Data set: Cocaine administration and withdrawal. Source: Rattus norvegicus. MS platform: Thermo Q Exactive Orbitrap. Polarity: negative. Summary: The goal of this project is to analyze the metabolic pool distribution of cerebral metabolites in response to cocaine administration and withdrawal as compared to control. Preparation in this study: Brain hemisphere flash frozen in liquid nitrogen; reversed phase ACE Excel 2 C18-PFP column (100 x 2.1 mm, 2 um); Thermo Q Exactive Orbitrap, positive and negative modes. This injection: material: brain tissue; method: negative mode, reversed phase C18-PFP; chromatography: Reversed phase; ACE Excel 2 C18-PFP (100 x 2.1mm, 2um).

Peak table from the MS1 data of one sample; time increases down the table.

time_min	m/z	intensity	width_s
3.47	938.0	9.8e3	2
3.47	312.3	5.9e3	2
3.48	961.4	6.8e3	4
3.48	477.3	6.7e3	2
3.48	972.1	5.4e3	3
3.48	995.5	1.5e4	1
3.48	791.8	1.4e4	4
3.48	386.3	1.1e4	2
3.48	962.1	8.0e3	4
3.48	908.1	6.3e3	4
3.48	594.1	5.6e3	3
3.49	328.4	2.0e4	2
3.49	195.1	9.5e3	4
3.49	431.4	5.4e3	2
3.49	239.0	5.4e3	4
3.50	801.8	7.0e3	3
3.50	323.2	6.9e3	3
3.50	638.9	6.4e3	2
3.50	907.6	6.3e3	8
3.50	930.1	6.2e3	2
3.51	870.3	1.3e4	2
3.52	375.1	1.1e4	2
3.52	801.4	6.1e3	4
3.53	964.6	2.6e4	2
3.53	578.5	1.9e4	2
3.53	848.8	6.9e3	2
3.53	679.6	3.4e4	2
3.53	723.0	2.8e4	3
3.53	619.2	2.8e4	2
3.53	708.5	1.1e4	6
3.53	207.2	7.4e3	2
3.53	654.6	7.1e3	4
3.53	415.2	6.0e3	2
3.54	774.7	1.7e4	2
3.54	872.8	1.5e4	4
3.54	377.1	6.9e3	2
3.55	360.1	6.8e3	2
3.55	900.6	6.4e3	3
3.56	710.0	5.5e3	3
3.57	375.1	9.5e3	2
3.57	903.2	9.0e3	3
3.58	598.3	3.1e4	2
3.58	892.0	2.5e4	2
3.59	997.6	2.6e4	2
3.59	892.7	1.5e4	3
3.60	487.4	2.2e4	3
3.60	527.1	2.1e4	2
3.60	512.5	1.2e4	2
3.60	489.5	8.3e3	3
3.60	473.4	7.5e3	2
3.60	891.1	6.5e3	2
3.60	526.6	6.5e3	3
3.60	625.4	5.7e3	2
3.61	798.4	2.0e4	2
3.61	345.2	6.4e3	3
3.61	974.1	5.9e3	3
3.62	885.7	1.9e4	2
3.62	457.2	1.6e4	2
3.62	858.1	1.5e4	2
3.62	868.6	5.5e3	3
3.62	900.9	5.5e3	4
3.63	886.2	7.5e3	6
3.63	816.2	6.6e3	4
3.64	816.4	1.5e4	3
3.64	901.3	5.5e3	5
3.65	794.8	1.4e4	4
3.65	243.2	1.2e4	2
3.65	806.0	1.0e4	2
3.65	760.4	8.1e3	2
3.66	916.3	1.5e4	4
3.66	942.7	1.3e4	4
3.66	915.5	1.1e4	6
3.66	744.2	8.4e3	2
3.66	336.3	7.6e3	2
3.66	662.6	7.0e3	4
3.67	856.8	3.5e4	2
3.67	915.7	2.4e4	5
3.67	898.5	1.3e4	3
3.67	828.3	1.3e4	3
3.67	954.9	9.3e3	3
3.67	656.3	7.4e3	3
3.67	996.9	7.0e3	3
3.67	996.0	6.1e3	5
3.68	903.4	1.7e4	3
3.68	428.3	1.2e4	6
3.68	927.3	8.1e3	2
3.68	429.3	6.4e3	2
3.69	405.2	1.5e4	3
3.69	830.9	1.4e4	3
3.69	143.1	1.2e4	7
3.69	669.2	7.2e3	3
3.69	197.1	7.1e3	3
3.70	933.8	2.5e4	3
3.70	728.6	7.2e3	4
3.70	325.3	6.6e3	3
3.71	430.3	7.9e3	4
3.72	682.3	1.5e4	2
3.72	581.4	1.0e4	4
3.72	969.2	9.0e3	5
3.72	694.5	7.1e3	3
